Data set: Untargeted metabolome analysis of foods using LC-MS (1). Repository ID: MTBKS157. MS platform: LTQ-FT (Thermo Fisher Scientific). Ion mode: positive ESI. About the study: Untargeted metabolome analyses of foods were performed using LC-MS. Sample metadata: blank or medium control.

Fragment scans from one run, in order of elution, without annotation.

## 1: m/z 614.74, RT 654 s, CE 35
466.16, 273
593.97, 999
607.60, 756

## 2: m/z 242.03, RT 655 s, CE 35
200.82, 999
224.02, 179

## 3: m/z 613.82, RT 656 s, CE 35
481.81, 999
572.44, 783
585.35, 939

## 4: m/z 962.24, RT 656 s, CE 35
610.51, 206
904.79, 999

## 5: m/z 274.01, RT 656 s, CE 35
138.86, 999
216.09, 430
255.16, 382
256.01, 423

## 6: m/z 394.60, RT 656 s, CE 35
175.18, 219
275.91, 875
292.93, 312
296.53, 453
335.25, 558
349.55, 893
362.88, 414
371.89, 609
385.43, 999

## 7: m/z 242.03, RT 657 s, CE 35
196.12, 51
200.14, 32
200.95, 999
214.01, 135
224.42, 95
232.76, 151

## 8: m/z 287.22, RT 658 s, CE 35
111.07, 524
223.07, 423
227.29, 188
240.86, 999
269.35, 563

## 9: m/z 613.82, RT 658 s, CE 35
268.86, 504
316.04, 888
410.17, 528
550.37, 737
553.46, 490
568.06, 640
585.03, 999
589.42, 523
590.42, 860
595.56, 465

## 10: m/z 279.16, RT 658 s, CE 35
149.08, 196
166.99, 182
204.24, 31
204.91, 999
237.12, 48
237.98, 39
250.91, 105
256.00, 53
261.09, 138
269.87, 53

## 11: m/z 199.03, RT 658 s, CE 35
68.90, 86
80.87, 127
92.86, 106
97.03, 323
106.89, 126
109.28, 85
111.03, 109
113.90, 185
157.97, 999
163.14, 225

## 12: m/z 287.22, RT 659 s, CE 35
92.80, 177
163.10, 178
199.17, 448
223.20, 90
224.98, 172
231.20, 127
245.88, 999
267.43, 118
269.10, 434
270.35, 248

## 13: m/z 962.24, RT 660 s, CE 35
501.90, 999

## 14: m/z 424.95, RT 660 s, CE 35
174.90, 361
226.22, 191
338.17, 203
352.98, 252
365.51, 287
368.05, 580
389.43, 377
394.75, 418
407.12, 579
409.17, 999

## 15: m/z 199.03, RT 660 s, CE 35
94.91, 197
96.93, 617
111.64, 453
115.18, 298
121.16, 207
137.19, 201
157.99, 999
163.91, 164
181.09, 591
182.43, 261

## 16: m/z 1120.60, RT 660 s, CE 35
374.63, 999

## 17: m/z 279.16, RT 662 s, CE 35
148.98, 93
166.81, 236
204.86, 999
237.82, 102
255.58, 35
258.20, 87
261.18, 114
266.65, 43

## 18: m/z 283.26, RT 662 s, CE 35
108.96, 162
137.00, 57
149.24, 78
191.36, 99
207.17, 117
212.97, 55
241.18, 74
247.16, 193
265.34, 999
274.44, 150

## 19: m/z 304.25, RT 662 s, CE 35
106.89, 161
199.05, 286
258.87, 442
262.86, 492
263.90, 999
282.01, 226
284.41, 237
286.18, 370
287.00, 654
291.20, 213

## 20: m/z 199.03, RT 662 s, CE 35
73.87, 252
82.90, 509
97.05, 226
99.99, 212
106.98, 401
111.01, 576
157.88, 999
163.18, 218
180.09, 236
181.05, 932

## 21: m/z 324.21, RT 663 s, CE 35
268.17, 999

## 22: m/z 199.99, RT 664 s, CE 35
158.92, 999

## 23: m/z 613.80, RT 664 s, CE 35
397.59, 999
544.94, 152
562.37, 879
585.34, 906
596.87, 754
599.26, 880

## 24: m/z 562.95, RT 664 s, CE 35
269.10, 476
467.01, 947
516.26, 437
517.20, 504
519.57, 382
521.87, 480
530.71, 945
540.44, 924
543.79, 684
558.32, 999

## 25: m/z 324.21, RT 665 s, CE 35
268.21, 999

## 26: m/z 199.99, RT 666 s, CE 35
158.94, 999
182.02, 53

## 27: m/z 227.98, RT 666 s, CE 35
186.89, 999
192.29, 57

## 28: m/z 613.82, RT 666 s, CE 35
386.09, 999

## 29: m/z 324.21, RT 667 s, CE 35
268.17, 999

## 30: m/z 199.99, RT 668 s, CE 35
158.88, 999
182.18, 42

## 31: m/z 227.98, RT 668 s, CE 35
186.94, 999
209.82, 39

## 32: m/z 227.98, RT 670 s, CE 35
186.91, 999
210.21, 31

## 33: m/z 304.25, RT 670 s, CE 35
98.97, 78
233.36, 86
257.81, 67
258.91, 378
262.99, 999
263.89, 399
276.91, 115
281.14, 98
286.77, 853
295.54, 64

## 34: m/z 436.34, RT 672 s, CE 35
278.92, 30
391.12, 999
407.89, 44

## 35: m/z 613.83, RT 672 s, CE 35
357.18, 523
452.70, 749
454.66, 330
554.23, 999
560.78, 778

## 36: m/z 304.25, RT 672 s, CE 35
245.93, 73
259.03, 326
260.85, 54
262.84, 574
263.94, 409
276.69, 50
280.69, 181
285.92, 293
286.85, 999
295.30, 87

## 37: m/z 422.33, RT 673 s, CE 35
360.64, 52
376.99, 135
391.04, 999
391.66, 136
393.16, 33

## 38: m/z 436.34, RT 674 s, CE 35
220.28, 87
278.99, 118
388.12, 89
391.07, 999
413.01, 64
417.95, 32

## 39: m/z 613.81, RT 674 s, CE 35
247.34, 810
358.29, 384
455.11, 246
479.11, 428
567.94, 116
572.94, 164
595.15, 999

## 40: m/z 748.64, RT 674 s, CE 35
308.70, 728
598.28, 743
708.84, 999
738.31, 904

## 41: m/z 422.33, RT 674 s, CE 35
144.17, 44
278.82, 340
330.24, 72
377.08, 67
381.00, 194
390.96, 999
399.02, 133
404.24, 217
405.29, 99
407.91, 96

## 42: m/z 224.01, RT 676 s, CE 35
178.07, 49
182.90, 999
200.89, 75
206.43, 140
207.15, 370
208.09, 48
221.99, 35

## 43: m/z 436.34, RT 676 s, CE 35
389.60, 31
391.06, 999
400.13, 38
419.20, 37
427.79, 40
431.90, 40

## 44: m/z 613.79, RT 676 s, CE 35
413.52, 84
473.35, 149
590.80, 458
596.96, 679
604.52, 999

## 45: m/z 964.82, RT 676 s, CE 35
816.57, 999
923.41, 514
929.08, 447

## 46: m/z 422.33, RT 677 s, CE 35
306.19, 103
377.29, 94
378.41, 41
386.05, 148
391.16, 999
395.56, 303
404.94, 36

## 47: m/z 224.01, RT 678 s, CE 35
182.94, 999
200.92, 129
206.96, 327
208.00, 45

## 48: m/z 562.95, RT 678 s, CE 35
296.68, 362
427.14, 619
430.70, 999
474.38, 407
492.70, 576
521.88, 197
526.68, 625
535.85, 935
562.63, 692

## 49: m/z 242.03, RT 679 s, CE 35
162.18, 36
167.89, 47
181.87, 72
195.91, 65
197.84, 80
200.98, 999
223.83, 121

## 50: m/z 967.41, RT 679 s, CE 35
490.96, 999
555.41, 890

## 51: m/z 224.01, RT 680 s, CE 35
182.95, 999
206.22, 115
206.93, 463
208.14, 51

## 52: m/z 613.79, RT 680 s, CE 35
390.41, 185
479.06, 594
507.89, 455
565.83, 447
571.89, 412
594.74, 999
597.51, 371

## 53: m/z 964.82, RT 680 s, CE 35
383.29, 244
542.55, 99
934.39, 999

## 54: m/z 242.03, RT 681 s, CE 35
200.87, 999
210.12, 192
224.07, 88

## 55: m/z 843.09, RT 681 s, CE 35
233.57, 999
770.53, 482
796.75, 769

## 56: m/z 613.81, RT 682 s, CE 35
423.60, 129
471.30, 352
488.04, 668
560.86, 999

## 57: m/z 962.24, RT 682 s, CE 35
358.94, 999

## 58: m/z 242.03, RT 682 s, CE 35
109.93, 40
135.18, 65
186.32, 33
200.81, 999
210.07, 164
213.17, 51
221.68, 106
223.41, 125
224.03, 34
228.37, 55

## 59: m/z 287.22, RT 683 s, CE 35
215.13, 999
223.04, 281
238.22, 326
245.96, 204
269.36, 528

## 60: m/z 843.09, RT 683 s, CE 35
380.43, 999
629.60, 875
687.28, 576
705.90, 175

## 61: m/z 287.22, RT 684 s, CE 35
129.09, 199
143.09, 246
174.81, 369
187.01, 356
198.84, 588
227.05, 645
231.17, 512
251.02, 357
266.48, 570
269.00, 999

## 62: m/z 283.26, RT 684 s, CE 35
94.95, 72
121.05, 65
135.06, 50
150.95, 79
168.90, 44
191.13, 64
236.79, 43
241.85, 186
247.20, 346
265.25, 999

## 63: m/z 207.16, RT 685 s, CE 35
88.99, 162
100.86, 46
132.96, 374
144.99, 279
151.02, 999
162.95, 81
178.80, 62
186.08, 53
189.03, 48
195.10, 72

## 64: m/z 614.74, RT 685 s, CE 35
218.33, 283
594.20, 204
596.93, 999

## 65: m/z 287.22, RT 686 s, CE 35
114.23, 392
161.10, 224
198.76, 591
217.15, 467
223.08, 272
225.10, 393
246.93, 999
251.82, 549
268.94, 441

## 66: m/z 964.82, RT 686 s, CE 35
641.58, 999

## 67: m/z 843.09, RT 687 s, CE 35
220.24, 222
737.45, 303
758.09, 999

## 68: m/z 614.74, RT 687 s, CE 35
463.40, 136
567.84, 141
568.84, 999
575.52, 247

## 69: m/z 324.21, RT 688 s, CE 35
268.11, 999

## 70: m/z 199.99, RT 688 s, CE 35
122.04, 49
158.93, 999
182.00, 74

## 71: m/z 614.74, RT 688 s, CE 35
298.70, 771
478.67, 526
591.53, 855
596.50, 999

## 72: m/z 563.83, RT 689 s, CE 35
195.98, 253
345.98, 269
366.51, 140
396.43, 114
413.39, 176
451.75, 999
492.78, 202
505.35, 313
508.12, 187
545.78, 127

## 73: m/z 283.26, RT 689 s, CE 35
108.99, 58
157.32, 73
163.14, 101
176.99, 65
213.09, 68
241.16, 102
241.99, 110
247.29, 309
262.54, 68
265.21, 999

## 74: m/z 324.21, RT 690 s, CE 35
268.13, 999

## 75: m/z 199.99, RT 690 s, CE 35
158.85, 999

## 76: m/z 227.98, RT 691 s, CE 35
186.84, 999
204.74, 40
211.30, 46

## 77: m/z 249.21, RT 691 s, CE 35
100.66, 58
114.79, 322
116.92, 69
159.10, 49
172.88, 999
175.13, 39
203.08, 75
221.06, 52
228.65, 46
230.86, 201

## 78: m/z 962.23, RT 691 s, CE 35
953.84, 999

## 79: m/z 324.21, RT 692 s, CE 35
268.18, 999

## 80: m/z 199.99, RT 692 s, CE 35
71.82, 34
128.16, 38
158.94, 999
164.21, 62
177.01, 33
182.19, 93

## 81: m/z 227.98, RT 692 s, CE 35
186.91, 999

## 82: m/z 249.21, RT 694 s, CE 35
114.83, 241
116.89, 90
159.10, 51
172.85, 999
175.05, 127
192.96, 69
203.00, 85
208.92, 62
220.97, 43
230.87, 167

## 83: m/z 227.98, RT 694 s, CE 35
186.97, 999
192.19, 31
209.17, 40
210.06, 62

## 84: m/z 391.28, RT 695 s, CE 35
148.97, 879
150.08, 999
166.68, 255
258.55, 287
261.17, 325
261.79, 201
279.85, 346
375.38, 102

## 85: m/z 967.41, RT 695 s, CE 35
616.63, 177
890.62, 999

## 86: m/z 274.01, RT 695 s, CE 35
122.22, 571
142.94, 219
149.22, 453
232.62, 699
235.30, 219
256.77, 999

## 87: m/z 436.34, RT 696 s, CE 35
210.97, 35
376.20, 102
390.92, 999
391.63, 56
396.07, 140
422.97, 37

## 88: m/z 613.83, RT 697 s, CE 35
208.09, 999
456.37, 838

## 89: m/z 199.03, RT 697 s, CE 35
81.27, 198
96.90, 368
98.07, 190
107.01, 364
110.86, 170
121.08, 188
156.22, 224
158.00, 999
163.10, 249
181.30, 291

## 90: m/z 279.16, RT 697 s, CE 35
148.86, 156
167.03, 320
204.26, 269
204.90, 999
221.25, 70
237.79, 225
251.11, 94
256.93, 74
261.35, 186
264.68, 93

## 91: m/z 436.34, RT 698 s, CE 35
390.23, 87
391.11, 999
395.29, 60

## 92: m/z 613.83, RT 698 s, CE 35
180.11, 160
356.25, 203
360.03, 130
568.34, 113
572.15, 147
572.99, 576
600.21, 999

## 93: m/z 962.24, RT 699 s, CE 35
419.48, 999
521.10, 310

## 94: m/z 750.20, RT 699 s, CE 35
270.08, 118
590.00, 269
668.69, 418
699.87, 999
741.33, 320

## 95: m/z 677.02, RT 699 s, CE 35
622.36, 999

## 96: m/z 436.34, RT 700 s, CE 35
149.13, 34
377.07, 45
391.11, 999
427.77, 142

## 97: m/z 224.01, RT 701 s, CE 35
98.18, 112
115.03, 95
148.05, 35
177.05, 37
182.83, 999
193.09, 130
200.89, 71
202.87, 32
206.99, 494
208.17, 82

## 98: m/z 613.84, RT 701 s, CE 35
414.25, 999
567.89, 544
583.71, 145
594.82, 200
596.24, 360

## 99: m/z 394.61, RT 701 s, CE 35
237.14, 211
262.72, 719
269.36, 471
297.32, 197
331.37, 582
353.16, 999
362.97, 450
377.32, 74
379.80, 519

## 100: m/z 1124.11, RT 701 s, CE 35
358.60, 292
880.98, 549
891.06, 138
990.85, 999
1124.10, 452

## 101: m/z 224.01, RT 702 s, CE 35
182.90, 999
200.91, 67
207.08, 421
208.10, 54
222.14, 63

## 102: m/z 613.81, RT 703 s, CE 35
576.07, 508
595.99, 999

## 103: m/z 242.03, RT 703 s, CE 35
200.83, 999
205.29, 90
210.18, 47
213.87, 37
224.09, 97

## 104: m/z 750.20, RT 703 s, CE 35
201.20, 326
417.09, 145
662.21, 494
693.42, 234
716.97, 159
720.14, 495
726.48, 999
733.81, 258

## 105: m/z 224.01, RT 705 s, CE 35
114.18, 94
182.94, 999
207.10, 63
207.93, 60
223.91, 31

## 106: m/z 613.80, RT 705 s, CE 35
172.92, 295
236.05, 100
345.50, 999
568.03, 131
572.71, 149
586.81, 231
595.94, 130
604.00, 101

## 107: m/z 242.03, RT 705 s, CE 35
164.02, 82
167.53, 105
182.94, 252
196.14, 383
200.71, 999
206.14, 96
214.31, 105
222.94, 252
224.07, 291

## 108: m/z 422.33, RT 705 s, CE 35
279.09, 43
303.26, 39
382.13, 145
385.64, 37
390.05, 162
391.19, 999
401.37, 266
405.23, 40
407.99, 85
416.71, 234

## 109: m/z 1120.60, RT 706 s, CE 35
1049.98, 999

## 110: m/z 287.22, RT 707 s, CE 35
183.12, 199
188.87, 340
199.08, 199
201.29, 379
216.31, 323
225.01, 999
231.47, 217
269.09, 323
277.66, 605
287.00, 482

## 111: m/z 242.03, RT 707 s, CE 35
85.06, 68
182.23, 115
200.88, 999
218.97, 39
221.65, 44
222.86, 74
223.93, 118
230.92, 34
231.98, 48

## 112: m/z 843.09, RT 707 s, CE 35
249.65, 999
716.95, 328

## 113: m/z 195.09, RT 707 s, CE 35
88.90, 39
107.31, 32
132.98, 180
137.94, 999
151.12, 48
153.97, 103
177.04, 369

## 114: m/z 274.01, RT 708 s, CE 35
135.21, 392
214.14, 197
226.17, 117
230.80, 341
233.05, 148
243.37, 494
246.89, 207
256.22, 313
257.14, 999

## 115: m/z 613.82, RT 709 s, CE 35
167.00, 168
226.87, 457
590.84, 999

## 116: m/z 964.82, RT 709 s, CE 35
257.18, 999
478.88, 352

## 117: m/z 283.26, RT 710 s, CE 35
124.58, 167
128.80, 122
149.24, 94
151.19, 135
221.49, 80
241.37, 176
242.03, 165
247.25, 201
254.81, 87
265.30, 999

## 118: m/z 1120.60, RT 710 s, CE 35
990.05, 999
